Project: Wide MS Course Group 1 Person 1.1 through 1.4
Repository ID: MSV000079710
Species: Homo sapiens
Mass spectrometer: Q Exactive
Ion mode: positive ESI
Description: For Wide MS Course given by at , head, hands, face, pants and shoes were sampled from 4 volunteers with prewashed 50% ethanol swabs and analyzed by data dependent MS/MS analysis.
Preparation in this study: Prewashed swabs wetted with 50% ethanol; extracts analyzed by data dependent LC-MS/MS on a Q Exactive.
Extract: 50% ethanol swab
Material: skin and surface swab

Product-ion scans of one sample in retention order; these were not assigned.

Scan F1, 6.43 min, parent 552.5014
intense (50-100%): m/z 280.263
moderate (15-50%): m/z 89.061, 133.088, 262.253, 263.241, 281.267, 314.269
faint (0-15%): m/z 81.072, 95.087, 298.279

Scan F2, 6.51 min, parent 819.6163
intense (50-100%): m/z 819.618
faint (0-15%): m/z 85.102, 87.045, 89.060, 110.072, 117.092, 131.108, 133.088, 177.114

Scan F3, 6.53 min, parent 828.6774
intense (50-100%): m/z 145.125
moderate (15-50%): m/z 89.061, 143.109, 163.135, 217.184
faint (0-15%): m/z 109.103, 146.128, 235.195, 289.237, 307.247

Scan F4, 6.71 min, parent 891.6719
intense (50-100%): m/z 891.673
faint (0-15%): m/z 89.060, 131.108

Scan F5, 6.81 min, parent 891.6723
intense (50-100%): m/z 891.673
faint (0-15%): m/z 131.108

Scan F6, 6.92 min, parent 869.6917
intense (50-100%): m/z 131.107
moderate (15-50%): m/z 89.061, 133.087, 145.124, 149.119, 203.167
faint (0-15%): m/z 129.092, 143.108, 221.177, 447.355

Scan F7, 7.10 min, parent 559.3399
intense (50-100%): m/z 222.965, 279.027
moderate (15-50%): m/z 335.089
faint (0-15%): m/z 95.049, 127.023, 128.923, 204.954, 223.970, 280.029, 281.028

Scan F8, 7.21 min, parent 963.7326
intense (50-100%): m/z 963.732
faint (0-15%): m/z 109.484, 130.618, 299.061, 516.103

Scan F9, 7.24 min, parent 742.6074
intense (50-100%): m/z 131.108
moderate (15-50%): m/z 89.061, 145.124, 149.119, 221.178
faint (0-15%): m/z 129.092, 171.139, 275.225, 293.235, 447.352

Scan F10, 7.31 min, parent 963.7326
intense (50-100%): m/z 963.731
faint (0-15%): m/z 89.061

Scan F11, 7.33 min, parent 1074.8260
intense (50-100%): m/z 171.138
faint (0-15%): m/z 85.102, 89.060, 133.086, 172.141

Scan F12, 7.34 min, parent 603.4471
intense (50-100%): m/z 603.444
faint (0-15%): m/z 89.061, 90.978, 155.138, 301.215, 566.249
